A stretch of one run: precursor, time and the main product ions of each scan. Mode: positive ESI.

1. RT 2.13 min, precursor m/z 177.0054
peak_mz,norm. int.
86.003,399
86.996,187
87.997,92
95.008,999
96.003,268
97.003,111
104.015,494
105.012,203
116.006,209
117.003,260
125.010,136
126.011,141
146.007,104
147.006,111

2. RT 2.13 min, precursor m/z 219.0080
peak_mz,norm. int.
79.020,42
120.980,51
125.973,80
138.999,55
140.996,175
143.936,67
143.982,523
150.952,112
158.953,324
159.007,999
159.060,48
178.948,93
200.998,87
219.009,141

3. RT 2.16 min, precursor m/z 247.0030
peak_mz,norm. int.
90.903,108
97.007,86
125.000,172
140.997,187
143.011,225
143.983,335
153.892,202
159.006,999
168.916,290
168.990,248
171.903,339
186.928,559
187.002,502
189.915,77

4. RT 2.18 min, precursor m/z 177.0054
peak_mz,norm. int.
86.003,378
86.999,159
87.995,121
95.008,999
96.006,343
104.014,452
105.013,97
116.006,353
117.003,126
118.001,67
125.011,262
126.010,72
146.008,100
147.004,92

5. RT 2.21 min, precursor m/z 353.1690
peak_mz,norm. int.
81.069,227
82.027,374
107.085,347
119.086,400
131.084,250
133.102,241
144.092,348
161.096,331
174.091,312
202.086,529
220.095,242
226.122,722
244.133,999
271.145,396

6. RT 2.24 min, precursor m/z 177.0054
peak_mz,norm. int.
76.998,84
86.002,376
86.998,136
87.996,60
95.008,999
96.007,365
97.004,117
104.013,444
105.012,91
116.004,195
117.003,233
117.999,79
125.011,154
126.009,52

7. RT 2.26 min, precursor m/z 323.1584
peak_mz,norm. int.
82.027,376
95.041,460
120.080,720
123.079,530
137.094,212
149.094,274
154.074,355
155.057,297
155.075,327
168.104,492
171.903,228
186.920,254
236.093,347
245.127,999

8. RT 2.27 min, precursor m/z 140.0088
peak_mz,norm. int.
94.983,167
95.006,210
97.008,999
98.973,124
99.003,383
101.007,116
101.997,153
102.996,155
110.007,313
111.991,102
117.013,137
123.974,131
124.962,240
124.999,186

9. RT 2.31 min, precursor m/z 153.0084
peak_mz,norm. int.
78.996,231
79.020,118
90.976,172
97.008,999
101.009,205
104.993,190
108.990,106
109.014,149
118.017,169
132.013,102
140.978,355
141.014,215
141.986,123
150.966,101

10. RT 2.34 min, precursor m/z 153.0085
peak_mz,norm. int.
78.981,112
78.996,226
90.982,101
97.006,999
101.014,485
108.991,172
110.020,424
118.019,418
122.968,164
123.004,194
140.981,339
141.015,481
141.983,120
150.961,166

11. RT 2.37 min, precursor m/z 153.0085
peak_mz,norm. int.
78.996,315
79.018,143
88.992,120
97.007,999
101.013,223
108.987,101
110.017,361
118.017,145
123.007,331
132.013,105
139.000,135
140.979,312
141.017,649
142.992,104

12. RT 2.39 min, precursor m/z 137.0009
peak_mz,norm. int.
76.996,35
77.986,243
82.008,36
86.004,354
86.991,525
87.103,43
87.928,97
87.995,44
95.009,999
95.998,608
97.004,119
104.014,693
116.006,132
125.007,108

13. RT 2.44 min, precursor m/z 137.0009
peak_mz,norm. int.
76.997,218
77.987,422
86.004,636
86.992,810
87.997,121
95.008,999
95.999,823
104.015,641
106.999,57
107.990,64
116.006,268
118.948,59
125.011,163
129.005,94

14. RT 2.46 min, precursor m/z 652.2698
peak_mz,norm. int.
95.049,130
149.023,178
176.110,130
220.097,258
244.133,665
263.106,276
264.160,96
281.117,571
290.140,169
308.149,522
309.111,999
310.114,118
327.123,202
345.133,278

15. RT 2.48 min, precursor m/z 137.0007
peak_mz,norm. int.
76.998,46
77.987,327
79.019,48
86.003,231
86.992,570
87.926,54
87.997,75
92.023,43
95.008,999
95.998,816
102.952,50
104.014,472
116.008,62
125.011,111

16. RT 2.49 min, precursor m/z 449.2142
peak_mz,norm. int.
143.087,189
155.087,194
195.083,242
195.120,228
207.112,175
211.111,313
239.105,212
251.143,594
349.173,297
367.193,368
385.198,192
395.185,999
413.196,909
414.179,175

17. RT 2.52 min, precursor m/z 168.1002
peak_mz,norm. int.
91.983,150
92.991,219
100.000,393
101.000,206
101.998,967
102.970,221
108.016,999
109.006,376
110.009,162
111.003,349
117.020,92
123.079,394
138.017,500
138.991,105

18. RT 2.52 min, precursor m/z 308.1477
peak_mz,norm. int.
74.931,771
79.054,284
83.036,284
91.053,271
107.047,320
129.071,264
131.084,273
162.053,281
170.954,658
188.965,999
192.102,596
220.096,407
244.133,859
248.965,326

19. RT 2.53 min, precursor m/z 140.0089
peak_mz,norm. int.
78.995,398
80.992,130
86.003,90
88.990,100
90.988,94
97.007,999
99.000,567
106.990,94
115.008,85
117.008,196
118.991,75
120.990,77
124.963,233
125.972,169

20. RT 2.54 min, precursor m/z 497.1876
peak_mz,norm. int.
123.079,13
235.081,13
268.041,16
297.091,15
306.046,29
324.100,37
362.104,75
363.111,148
364.125,43
418.864,24
419.177,999
420.110,13
420.184,194
421.186,41

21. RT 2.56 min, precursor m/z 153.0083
peak_mz,norm. int.
78.995,149
90.978,98
97.007,999
101.012,174
104.995,115
109.011,155
110.018,339
118.017,185
123.006,269
132.014,91
138.986,85
140.981,435
141.015,229
141.985,168

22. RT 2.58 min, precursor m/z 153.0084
peak_mz,norm. int.
78.995,289
97.007,999
101.012,99
104.957,96
104.995,140
110.017,93
118.020,81
118.981,71
122.968,70
132.013,74
140.978,193
141.014,144
141.987,107
142.999,81

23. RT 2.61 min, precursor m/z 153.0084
peak_mz,norm. int.
78.997,130
79.020,198
90.976,126
97.007,999
101.015,196
104.994,158
109.011,150
110.018,206
118.017,104
122.967,126
123.010,106
140.979,330
141.014,165
141.987,149

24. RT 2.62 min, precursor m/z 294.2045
peak_mz,norm. int.
74.059,999
105.033,206
116.071,625
119.085,201
121.063,203
135.080,334
138.968,219
174.982,224
216.980,287
217.154,616
225.083,273
234.990,488
235.165,229
276.198,461

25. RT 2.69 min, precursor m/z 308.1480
peak_mz,norm. int.
74.930,987
122.060,246
134.064,175
136.074,353
152.943,322
170.956,580
179.133,236
188.967,999
206.097,127
206.982,233
220.088,185
230.960,181
290.210,608
308.151,116

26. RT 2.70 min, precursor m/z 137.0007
peak_mz,norm. int.
76.996,67
77.986,237
86.003,194
86.992,779
87.995,102
95.009,999
95.998,553
97.003,52
99.004,48
102.952,31
104.015,410
106.999,60
116.006,59
125.010,129

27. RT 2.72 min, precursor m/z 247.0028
peak_mz,norm. int.
90.903,260
125.002,351
125.972,163
140.997,232
143.012,621
143.982,447
153.895,292
159.006,999
168.916,209
168.990,329
171.903,375
171.980,94
186.925,490
187.001,799

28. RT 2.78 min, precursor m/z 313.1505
peak_mz,norm. int.
118.077,98
158.994,112
177.009,197
178.991,106
179.056,77
211.061,97
215.014,203
226.084,229
227.084,93
229.077,133
254.058,88
272.078,405
290.094,910
313.150,999

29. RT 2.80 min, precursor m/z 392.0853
peak_mz,norm. int.
195.017,74
211.065,85
215.011,86
229.075,184
233.021,101
247.084,119
254.070,237
272.081,609
273.085,76
290.091,999
291.092,106
332.085,516
333.089,78
350.096,140

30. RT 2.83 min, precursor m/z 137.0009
peak_mz,norm. int.
77.988,146
86.003,101
86.992,929
87.932,50
88.007,50
95.007,738
95.998,999
97.002,82
100.992,80
104.014,459
105.019,66
116.006,202
118.994,67
125.009,50

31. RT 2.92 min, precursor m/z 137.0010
peak_mz,norm. int.
76.999,82
77.987,334
85.990,43
86.004,169
86.992,570
87.926,39
87.993,54
94.961,111
95.009,999
95.997,537
100.984,76
104.014,387
116.008,149
125.013,170

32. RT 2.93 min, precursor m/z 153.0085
peak_mz,norm. int.
78.994,232
90.980,155
92.008,57
97.007,999
101.014,123
108.991,68
110.022,184
118.016,110
125.990,67
132.015,176
139.001,62
140.979,274
141.018,182
141.986,77

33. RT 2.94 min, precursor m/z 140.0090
peak_mz,norm. int.
78.996,235
79.011,164
80.993,488
88.992,271
90.990,247
97.006,999
97.986,188
99.002,615
101.987,138
108.987,135
118.994,244
122.968,169
124.966,170
137.935,228

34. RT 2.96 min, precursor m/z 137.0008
peak_mz,norm. int.
76.999,70
77.988,246
86.001,124
86.991,651
87.993,56
88.934,52
95.008,870
95.998,999
97.004,81
99.003,59
104.014,597
105.014,61
106.999,65
116.007,297

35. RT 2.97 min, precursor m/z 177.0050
peak_mz,norm. int.
76.997,52
86.003,360
86.994,146
95.009,999
96.006,176
97.002,88
104.013,412
105.012,142
116.005,160
117.003,160
117.999,72
125.010,133
126.010,98
147.005,90

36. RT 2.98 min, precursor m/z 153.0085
peak_mz,norm. int.
74.930,124
78.995,486
88.990,100
97.007,999
100.012,111
104.955,87
104.992,135
106.971,119
108.994,113
123.008,258
125.987,91
127.002,138
140.979,306
141.017,357

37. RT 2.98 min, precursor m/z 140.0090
peak_mz,norm. int.
78.995,381
80.991,388
87.999,270
89.993,143
95.004,109
97.006,999
97.994,126
98.999,467
101.999,189
104.957,108
110.010,168
123.003,106
124.964,489
124.996,95

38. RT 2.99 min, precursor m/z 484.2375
peak_mz,norm. int.
143.009,38
256.103,45
273.083,102
274.091,433
275.095,46
314.972,47
329.149,345
330.154,999
331.158,289
353.067,43
354.069,59
370.334,41
371.215,45
423.243,69

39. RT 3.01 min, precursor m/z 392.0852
peak_mz,norm. int.
193.050,86
211.064,131
215.008,126
229.075,233
236.057,117
247.089,163
254.070,243
272.081,650
290.092,999
291.098,221
304.074,114
332.084,941
347.100,94
350.092,299

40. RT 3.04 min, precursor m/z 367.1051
peak_mz,norm. int.
79.020,507
149.059,480
152.024,254
177.054,357
183.048,183
207.067,424
229.074,225
245.076,246
250.085,214
259.092,205
287.041,171
307.103,385
333.057,163
337.105,999

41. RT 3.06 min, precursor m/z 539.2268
peak_mz,norm. int.
135.078,21
149.061,47
177.054,181
178.056,28
195.062,34
207.065,998
208.068,85
245.079,26
277.178,26
315.120,17
385.164,18
417.190,64
461.218,999
462.220,162

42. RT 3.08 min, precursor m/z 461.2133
peak_mz,norm. int.
135.080,82
149.059,215
177.054,245
182.044,75
207.063,999
208.066,71
250.093,71
252.110,147
305.150,83
306.153,71
307.167,409
308.171,149
309.179,84
461.215,769

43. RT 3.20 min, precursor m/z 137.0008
peak_mz,norm. int.
76.997,94
77.988,354
78.013,84
86.001,433
86.993,888
87.926,62
87.998,58
95.008,999
95.998,671
97.006,126
104.013,518
105.017,95
116.005,440
125.010,55

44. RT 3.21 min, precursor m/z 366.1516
peak_mz,norm. int.
79.020,96
105.070,118
134.978,258
152.991,153
165.042,77
170.999,95
212.992,155
270.128,104
279.134,999
281.147,87
288.138,565
298.120,280
309.135,119
318.143,177

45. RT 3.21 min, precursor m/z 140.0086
peak_mz,norm. int.
78.991,317
79.014,185
80.992,552
89.987,274
97.007,201
99.003,999
101.999,355
104.958,283
107.013,284
116.955,279
117.013,210
119.014,190
124.964,754
124.998,334

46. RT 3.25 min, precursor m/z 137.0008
peak_mz,norm. int.
77.986,242
79.022,58
86.993,999
88.115,86
95.009,894
95.032,54
95.999,972
100.991,69
102.949,63
104.013,718
107.000,77
116.005,294
118.002,63
125.008,69

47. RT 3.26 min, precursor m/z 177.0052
peak_mz,norm. int.
86.003,212
86.999,105
95.008,999
96.007,211
97.004,78
104.014,318
105.012,167
116.005,290
117.003,160
117.999,73
125.011,80
126.008,76
146.007,53
147.005,51

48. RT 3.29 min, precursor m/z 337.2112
peak_mz,norm. int.
100.037,245
101.950,552
119.959,321
156.101,999
182.117,539
197.970,376
217.982,201
249.059,189
252.043,179
258.986,171
267.065,334
278.059,164
295.057,241
337.215,240

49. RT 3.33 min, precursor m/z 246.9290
peak_mz,norm. int.
125.002,254
125.968,126
140.995,404
143.011,527
143.982,394
153.894,537
159.007,999
168.916,388
168.990,211
171.904,527
186.927,790
187.002,502
189.917,142
204.939,120

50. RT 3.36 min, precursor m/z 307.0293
peak_mz,norm. int.
79.020,594
152.944,128
152.989,141
153.020,146
165.017,172
166.029,622
170.011,204
179.017,999
180.026,240
187.021,126
188.966,206
224.024,175
287.022,263
295.059,208

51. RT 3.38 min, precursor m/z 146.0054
peak_mz,norm. int.
70.944,135
71.924,76
74.951,89
77.988,83
86.992,453
88.969,127
90.947,227
95.011,999
95.994,200
106.979,217
117.971,87
126.005,77
136.914,81
136.958,76

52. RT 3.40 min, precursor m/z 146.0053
peak_mz,norm. int.
70.955,129
71.928,146
76.997,216
77.986,246
86.993,520
90.947,188
95.008,999
95.998,664
102.951,95
104.013,745
116.005,165
118.926,112
124.990,168
134.918,446

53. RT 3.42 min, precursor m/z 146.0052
peak_mz,norm. int.
72.934,150
77.988,125
79.014,113
86.992,658
88.972,140
90.946,238
94.074,100
95.008,999
95.997,204
98.007,97
100.943,111
104.013,184
119.033,104
137.914,114

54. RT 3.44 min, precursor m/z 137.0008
peak_mz,norm. int.
76.945,52
77.987,384
86.002,480
86.994,911
91.987,55
92.043,50
95.009,991
95.974,90
95.998,999
102.951,77
104.013,560
108.011,72
116.005,207
125.011,54

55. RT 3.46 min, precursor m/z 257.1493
peak_mz,norm. int.
72.937,122
79.022,156
101.951,645
119.933,167
134.954,701
137.967,175
150.954,102
152.966,552
163.881,131
183.040,98
196.960,278
197.975,116
215.991,146
257.152,999

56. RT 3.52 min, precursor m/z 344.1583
peak_mz,norm. int.
171.054,83
185.059,70
199.078,47
215.068,374
228.076,206
230.091,114
241.050,59
255.066,92
262.118,53
270.088,66
297.111,142
298.112,53
312.135,999
313.140,279

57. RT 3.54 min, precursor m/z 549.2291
peak_mz,norm. int.
113.058,257
141.054,127
149.058,141
177.055,263
189.092,119
207.065,999
259.097,152
261.075,358
287.091,166
305.103,164
333.132,117
413.160,95
439.174,92
457.192,104

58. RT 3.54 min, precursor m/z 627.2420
peak_mz,norm. int.
113.059,347
141.053,186
189.089,131
207.065,999
208.070,141
245.080,130
261.077,445
287.092,154
305.100,234
333.136,204
457.186,190
471.201,186
489.213,244
549.234,408

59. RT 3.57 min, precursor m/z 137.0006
peak_mz,norm. int.
77.988,273
86.003,515
86.992,609
87.925,54
95.008,999
95.998,714
97.003,194
99.005,90
100.002,49
100.990,50
102.950,90
104.013,263
116.007,267
125.011,107

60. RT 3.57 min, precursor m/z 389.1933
peak_mz,norm. int.
153.053,360
219.102,148
227.067,136
243.066,134
259.133,117
273.076,141
287.127,999
288.130,255
329.137,191
330.182,261
343.187,109
345.207,829
371.186,353
389.195,571

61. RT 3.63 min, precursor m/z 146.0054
peak_mz,norm. int.
72.937,420
85.999,252
86.993,212
87.924,153
90.938,148
95.010,999
95.997,563
96.039,165
104.015,448
106.926,183
108.954,291
116.008,375
116.908,197
134.920,385

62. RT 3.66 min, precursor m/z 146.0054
peak_mz,norm. int.
72.991,139
76.993,222
77.985,262
86.000,317
86.972,206
86.992,722
95.008,999
96.001,582
102.952,207
104.014,529
115.978,137
116.004,206
123.991,138
134.921,258

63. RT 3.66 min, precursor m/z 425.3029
peak_mz,norm. int.
93.069,92
105.069,119
107.084,138
121.099,76
147.116,83
158.073,135
159.076,74
171.080,362
173.096,999
174.101,97
177.126,75
225.125,138
247.207,109
389.285,248

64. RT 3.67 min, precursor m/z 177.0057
peak_mz,norm. int.
86.002,235
86.998,119
87.999,62
95.009,999
96.006,204
97.003,143
104.014,564
105.013,114
116.006,215
117.003,126
117.998,76
125.011,67
126.007,90
147.006,62

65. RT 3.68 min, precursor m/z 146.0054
peak_mz,norm. int.
72.935,189
76.998,75
77.984,125
86.000,104
86.993,546
88.967,150
95.009,999
95.999,649
100.943,63
104.014,455
105.010,67
125.943,64
132.923,75
134.918,172

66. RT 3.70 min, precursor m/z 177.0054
peak_mz,norm. int.
86.004,261
87.000,64
87.995,59
95.009,999
96.002,174
97.006,65
104.014,674
105.012,96
108.995,89
116.005,220
117.002,110
125.011,105
126.008,90
147.004,91

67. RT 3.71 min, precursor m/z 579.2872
peak_mz,norm. int.
81.068,132
98.983,193
102.974,105
135.117,110
151.150,122
155.011,999
245.227,130
252.067,124
263.235,256
337.274,591
388.197,112
389.119,100
501.966,106
521.197,105

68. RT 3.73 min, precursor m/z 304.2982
peak_mz,norm. int.
91.051,999
111.956,52
138.012,105
139.010,59
148.991,108
174.081,74
179.940,113
212.238,639
213.240,51
227.055,48
227.229,49
304.295,820

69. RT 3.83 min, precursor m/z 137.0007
peak_mz,norm. int.
73.982,73
76.997,62
77.987,295
85.999,292
86.992,718
87.996,49
91.980,69
95.008,999
95.035,56
95.999,974
97.002,66
104.014,783
116.021,51
125.008,71

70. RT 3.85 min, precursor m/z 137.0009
peak_mz,norm. int.
76.934,58
76.998,98
77.987,193
78.086,43
86.001,126
86.992,999
87.996,71
95.008,724
95.999,957
97.004,85
99.003,110
104.014,480
116.005,106
118.943,80

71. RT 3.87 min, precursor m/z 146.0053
peak_mz,norm. int.
72.936,100
76.998,146
77.976,131
86.006,281
86.992,416
88.889,120
90.950,377
95.007,999
95.998,705
100.936,112
104.015,582
118.934,133
134.921,522
136.953,140

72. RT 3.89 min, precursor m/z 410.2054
peak_mz,norm. int.
155.060,130
169.040,227
200.081,341
228.079,116
229.088,181
240.113,341
254.055,139
282.121,202
296.103,779
297.105,147
310.117,656
311.125,999
312.130,167
342.144,286

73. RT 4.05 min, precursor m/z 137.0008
peak_mz,norm. int.
77.981,138
78.980,120
80.015,80
86.001,514
86.052,81
86.991,862
95.009,999
95.999,913
99.003,64
100.001,93
104.012,653
109.984,89
110.998,67
118.950,85

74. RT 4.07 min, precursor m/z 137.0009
peak_mz,norm. int.
77.988,681
78.006,130
85.868,135
85.975,147
86.003,192
86.993,814
95.008,999
96.002,400
96.999,68
103.993,137
104.012,669
104.095,79
104.995,204
116.004,569

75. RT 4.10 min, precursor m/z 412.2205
peak_mz,norm. int.
182.045,132
185.071,851
199.073,494
211.070,160
239.068,436
240.073,147
254.125,178
256.142,132
284.140,588
312.133,593
313.142,200
314.149,191
342.145,999
343.147,186

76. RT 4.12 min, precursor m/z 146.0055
peak_mz,norm. int.
71.931,297
78.991,176
86.002,286
86.992,999
90.947,328
95.010,575
95.974,111
95.995,470
104.015,456
108.956,114
117.908,112
126.971,127
134.920,202
137.925,78

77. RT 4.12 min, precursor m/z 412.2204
peak_mz,norm. int.
182.051,167
182.067,164
185.070,701
199.073,643
239.068,443
240.075,172
256.141,224
284.137,718
312.134,774
313.135,240
314.147,210
342.144,999
343.155,211
350.190,211

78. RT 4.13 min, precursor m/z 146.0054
peak_mz,norm. int.
76.991,142
86.991,143
88.906,115
90.947,71
95.009,999
95.999,319
104.012,380
106.977,81
107.987,190
115.909,67
116.005,226
120.922,122
130.965,89

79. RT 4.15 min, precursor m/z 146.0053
peak_mz,norm. int.
72.928,83
86.004,219
86.991,433
87.904,104
95.007,999
96.006,250
97.004,127
104.013,479
105.938,62
108.959,106
128.927,94
132.924,88
134.916,64
136.918,96

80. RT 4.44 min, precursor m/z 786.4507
peak_mz,norm. int.
133.100,98
189.161,118
191.178,282
193.050,198
195.064,541
196.070,84
383.224,176
386.236,195
398.234,362
399.235,122
401.232,999
402.236,229
754.440,80
786.460,475

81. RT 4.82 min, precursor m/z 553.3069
peak_mz,norm. int.
91.057,42
147.116,38
175.015,33
225.041,51
251.047,999
299.063,43
307.108,576
308.113,83
363.172,858
364.174,141
419.235,579
420.239,96
475.298,326
476.299,73

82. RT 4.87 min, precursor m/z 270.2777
peak_mz,norm. int.
116.975,104
134.996,58
143.920,95
147.968,79
200.057,44
262.831,104
270.279,999

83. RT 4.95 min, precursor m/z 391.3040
peak_mz,norm. int.
74.045,11
77.001,12
79.020,151
93.036,26
105.033,11
106.998,18
129.074,21
141.098,14
147.083,22
148.065,12
226.942,11
250.152,13
290.803,11
391.306,999

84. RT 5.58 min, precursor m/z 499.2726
peak_mz,norm. int.
107.966,27
141.058,27
147.117,34
153.951,27
158.966,40
272.055,23
284.813,26
309.138,26
323.769,35
324.966,25
333.079,37
354.956,37
411.178,41
499.278,999

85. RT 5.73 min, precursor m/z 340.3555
peak_mz,norm. int.
102.091,99
154.945,43
170.962,41
178.951,76
182.056,51
184.912,38
203.953,48
239.936,42
242.243,55
245.226,64
338.749,37
340.360,999

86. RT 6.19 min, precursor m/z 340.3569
peak_mz,norm. int.
77.041,33
79.020,59
84.078,45
144.984,29
145.024,33
174.953,30
223.167,27
227.885,26
233.982,32
262.958,26
295.160,29
316.900,50
322.341,58
340.360,999

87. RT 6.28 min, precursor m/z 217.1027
peak_mz,norm. int.
80.942,100
92.903,201
112.908,166
126.968,53
130.915,73
135.925,76
143.930,126
194.997,148
214.003,81
217.104,999

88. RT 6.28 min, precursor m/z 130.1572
peak_mz,norm. int.
78.012,301
102.911,41
116.947,126
116.971,263
117.958,113
118.969,62
130.160,999

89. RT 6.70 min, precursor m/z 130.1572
peak_mz,norm. int.
112.086,106
118.968,269
130.160,999

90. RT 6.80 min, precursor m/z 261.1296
peak_mz,norm. int.
74.932,67
107.045,70
124.935,68
152.980,102
154.945,146
156.961,132
164.962,49
171.003,60
172.982,72
188.994,58
194.014,56
200.953,51
238.881,53
261.130,999

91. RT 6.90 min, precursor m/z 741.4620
peak_mz,norm. int.
327.078,163
383.140,372
384.143,65
439.204,553
440.208,142
495.265,961
496.268,224
551.330,508
552.329,173
607.393,678
608.394,200
663.455,999
664.460,386
665.456,59

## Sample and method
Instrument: Maxis II HD Bruker q-TOF
Preparation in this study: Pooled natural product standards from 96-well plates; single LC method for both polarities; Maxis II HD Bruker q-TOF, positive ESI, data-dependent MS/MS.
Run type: standard
Title: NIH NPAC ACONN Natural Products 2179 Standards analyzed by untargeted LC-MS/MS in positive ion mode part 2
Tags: Standards, Natural Products, NIH, Spectral libraries, Pure compounds
Accession: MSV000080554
